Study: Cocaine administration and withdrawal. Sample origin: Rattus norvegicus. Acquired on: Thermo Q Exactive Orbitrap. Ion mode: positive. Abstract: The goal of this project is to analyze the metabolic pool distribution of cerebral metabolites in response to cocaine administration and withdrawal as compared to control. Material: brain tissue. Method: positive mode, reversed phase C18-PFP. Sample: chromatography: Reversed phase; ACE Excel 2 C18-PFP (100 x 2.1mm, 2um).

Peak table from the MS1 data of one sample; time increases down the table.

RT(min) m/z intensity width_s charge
0.50 146.2 1.1e6 4 -
0.51 154.8 1.3e5 3 -
0.53 136.9 6.9e5 4 -
0.53 232.8 1.4e5 4 -
0.54 166.2 2.7e5 4 -
0.54 119.2 2.0e5 4 -
0.54 246.8 1.4e5 3 -
0.54 234.6 2.2e5 3 1
0.54 121.1 1.4e5 4 -
0.54 304.5 1.3e5 3 -
0.55 123.0 8.1e6 3 1
0.55 150.9 4.2e6 3 1
0.55 218.8 1.4e6 3 -
0.55 105.1 1.2e6 3 1
0.55 138.9 5.3e5 3 1
0.55 220.9 4.2e5 3 1
0.55 219.9 4.1e5 3 -
0.55 133.0 3.8e5 4 1
0.55 178.8 3.1e5 3 -
0.55 138.2 2.6e5 4 -
0.55 162.9 2.1e5 4 -
0.56 166.8 8.1e5 3 -
0.56 103.3 7.4e5 3 1
0.56 164.9 4.1e5 4 -
0.56 89.3 4.0e5 4 -
0.57 147.2 3.1e6 3 1
0.60 185.1 2.0e5 3 -
0.61 107.1 4.2e5 4 -
0.61 207.0 2.6e5 3 -
0.61 274.9 2.1e5 2 -
0.61 290.9 1.4e5 2 -
0.61 562.6 1.4e5 2 1
0.61 358.9 1.3e5 2 -
0.61 646.7 1.2e5 2 -
0.61 168.9 6.8e5 3 -
0.61 191.0 4.5e5 3 -
0.61 342.9 1.7e5 2 -
0.61 326.8 1.3e5 2 -
0.62 194.1 3.9e5 2 -
0.62 178.2 1.7e5 3 -
0.62 189.3 1.2e5 5 -
0.63 213.2 4.7e5 2 -
0.63 197.2 2.3e5 2 -
0.63 175.2 8.2e6 1 1
0.63 156.2 1.6e6 2 1
0.63 266.2 2.7e5 2 -
0.63 329.8 2.3e5 1 -
0.63 128.1 1.9e5 1 -
0.63 164.1 1.4e5 1 -
0.64 104.2 2.2e7 1 1
0.64 224.1 2.0e5 1 1
0.64 126.2 1.7e5 1 -
0.64 133.2 1.4e5 2 -
0.65 215.1 2.6e5 2 -
0.65 151.0 1.7e5 2 -
0.65 90.1 2.3e7 2 1
0.65 147.2 2.7e6 1 -
0.65 184.1 1.8e6 2 -
0.65 216.1 5.3e5 2 1
0.65 179.0 3.4e5 2 -
0.65 134.2 1.6e5 3 -
0.66 277.0 4.6e5 2 1
0.66 270.0 2.4e5 2 -
0.66 258.2 6.6e6 2 1
0.66 162.2 4.5e6 2 1
0.66 120.1 2.7e6 2 -
0.66 294.8 3.3e5 2 1
0.66 132.2 2.5e5 2 -
0.66 333.9 2.0e5 2 -
0.66 209.0 1.8e5 2 1
0.66 306.9 1.7e5 3 1
0.66 362.8 1.3e5 3 -
0.67 148.1 1.9e7 2 1
0.67 207.3 1.5e5 2 -
0.67 180.0 1.3e5 2 -
0.68 334.8 6.6e5 3 1
0.68 198.1 6.4e5 2 1
0.68 207.9 4.3e5 2 -
0.68 327.7 4.0e5 2 1
0.68 265.1 1.2e5 2 -
0.68 121.2 6.3e5 2 1
0.68 252.1 2.2e5 3 -
0.68 248.1 1.4e5 2 1
0.69 166.1 2.6e6 2 1
0.69 118.2 8.5e5 2 1
0.69 169.2 4.7e5 2 -
0.69 170.1 4.2e5 3 1
0.69 205.2 1.5e5 4 -
0.69 349.9 1.4e5 2 1
0.70 278.9 7.4e5 2 1
0.70 285.2 2.7e5 2 -
0.70 187.9 1.7e5 3 -
0.70 285.9 9.3e5 2 1
0.70 197.0 1.4e5 2 -
0.71 146.2 6.5e5 2 -
0.71 310.1 4.6e5 2 1
0.71 99.1 4.6e5 2 -
0.71 153.1 2.5e5 3 -
0.71 127.2 2.3e5 2 1
0.71 282.2 2.1e5 2 -
0.72 191.0 1.3e6 2 1
0.72 440.8 9.3e5 2 1
0.72 173.1 3.0e5 2 -
0.72 514.8 1.9e5 2 -
0.72 782.2 1.8e5 2 -
0.72 538.6 1.7e5 2 1
0.72 93.1 1.3e7 7 1
0.72 111.0 1.4e6 7 1
0.72 185.0 1.3e6 2 1
0.72 104.2 1.2e6 2 1
0.72 110.3 8.9e5 14 -
0.72 157.1 5.9e5 2 1
0.72 782.8 4.4e5 3 1
0.72 684.8 3.5e5 2 1
0.72 360.0 1.9e5 4 1
0.72 325.0 1.5e5 3 1
0.73 203.2 6.0e5 2 1
0.73 222.0 2.7e5 5 -
0.74 207.8 4.9e5 2 1
0.74 162.2 3.6e5 3 -
0.74 457.9 2.4e5 2 1
0.74 207.1 1.4e5 2 -
0.74 116.1 3.3e7 2 1
0.74 230.9 9.4e5 2 1
0.74 336.9 1.4e5 2 -
0.74 213.8 1.3e5 2 1
0.74 288.0 1.2e5 3 1
0.79 272.0 5.5e5 2 1
0.79 508.8 5.2e5 2 1
0.79 352.9 3.2e5 2 1
0.79 606.7 1.9e5 2 1
0.79 525.5 1.6e5 3 -
0.79 758.8 2.6e5 2 1
0.79 198.1 1.8e5 3 1
0.80 124.9 5.3e5 14 -
0.81 175.1 1.6e6 3 -
0.81 602.8 3.0e5 3 1
0.81 504.7 4.2e5 2 1
0.81 486.8 2.6e5 3 1
0.82 522.0 5.3e5 3 1
0.82 168.1 1.5e5 3 -
0.83 176.2 1.1e6 2 1
0.83 306.1 1.6e5 2 1
0.84 255.0 1.9e6 2 1
0.87 150.1 1.3e6 2 1
0.88 102.2 1.9e5 11 -
0.88 228.1 3.6e5 2 1
0.89 666.8 7.7e5 2 1
0.89 683.9 3.9e5 3 1
0.89 666.1 1.3e5 2 -
0.89 764.8 1.2e5 3 1
0.90 278.1 7.1e5 3 1
0.90 160.2 4.4e5 2 1
0.92 416.8 1.3e5 2 1
0.93 174.1 5.2e5 2 -
0.95 784.0 9.1e5 2 1
0.95 209.8 4.1e5 2 1
0.95 177.9 1.3e5 2 -
0.96 118.1 3.5e7 3 1
0.96 234.9 1.4e6 2 1
0.96 234.2 4.0e5 3 -
0.96 146.2 8.8e5 2 1
0.97 244.0 4.2e5 2 1
1.00 219.1 1.2e5 2 -
1.01 130.1 1.4e6 2 1
1.02 104.2 5.7e5 2 -
1.02 113.1 4.1e5 2 -
1.02 217.2 1.3e5 2 1
1.02 189.2 1.7e5 3 1
1.03 324.0 2.2e5 2 1
1.03 245.1 1.9e5 2 1
1.05 828.9 9.5e5 4 1
1.05 845.9 5.0e5 4 1
1.05 828.0 1.8e5 4 -
1.06 256.2 1.5e5 2 1
1.07 170.1 7.3e6 2 1
1.07 204.2 8.7e5 2 1
1.07 998.0 2.4e5 2 1
1.08 130.2 3.6e5 2 -
1.08 91.2 1.9e5 28 -
1.09 169.1 1.4e6 4 -
1.09 336.9 6.1e5 2 1
1.09 672.4 3.5e5 2 1
1.09 504.5 3.5e5 1 1
1.09 185.1 2.1e5 2 -
1.10 124.1 1.2e6 2 -
1.10 488.6 1.8e5 2 1
1.11 153.1 2.1e7 2 1
1.11 304.7 1.9e5 2 -
1.11 656.2 1.7e5 2 -
1.12 150.1 7.7e6 1 1
1.12 198.1 3.0e5 2 1
1.12 102.2 2.8e5 11 -
1.12 297.7 1.8e5 3 1
1.12 300.7 1.6e5 1 -
1.13 149.0 1.5e6 2 -
1.13 990.8 4.7e5 2 1
1.13 316.9 1.6e5 2 1
1.13 131.1 1.4e5 3 -
1.14 280.1 3.4e6 2 1
